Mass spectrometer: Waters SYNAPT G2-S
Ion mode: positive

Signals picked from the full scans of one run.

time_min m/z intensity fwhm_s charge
20.84 1096.280 8.3e2 8 -
20.84 1172.277 5.3e2 2 1
20.84 495.042 5.2e2 9 -
20.86 152.115 6.6e2 8 -
20.86 1098.268 7.7e2 2 -
20.86 1171.295 4.9e2 4 -
20.86 230.242 4.0e2 3 -
20.87 950.236 7.6e2 9 1
20.87 910.206 6.6e2 4 1
20.87 252.029 5.8e2 3 -
20.87 503.030 5.0e2 6 -
20.87 242.277 6.0e2 7 -
20.88 1025.242 5.4e2 6 -
20.93 448.033 7.7e2 29 -
20.93 654.217 4.8e2 25 -
20.93 1058.227 3.8e2 5 -
20.93 658.037 3.7e2 3 -
20.95 231.099 3.8e2 7 -
20.96 1024.262 7.1e2 2 -
20.97 1169.273 6.3e2 5 -
20.97 240.225 4.3e2 20 -
20.97 362.357 3.7e2 7 -
20.97 688.171 6.3e2 5 1
20.97 258.272 4.2e2 9 -
20.98 877.232 3.8e2 6 -
21.01 152.115 4.2e2 7 -
21.01 951.245 4.1e2 9 -
21.03 230.241 6.4e2 5 -
21.03 1170.277 6.0e2 12 -
21.03 182.185 4.9e2 4 -
21.04 93.000 6.5e2 5 -
21.05 519.963 4.5e2 2 -
21.06 605.036 6.0e2 8 -
21.07 1169.288 7.2e2 13 -
21.07 1099.268 5.1e2 4 -
21.07 215.250 4.0e2 3 -
21.07 362.356 4.9e2 7 -
21.07 1194.033 4.6e2 1 -
21.07 800.215 4.8e2 2 -
21.08 910.215 7.1e2 5 -
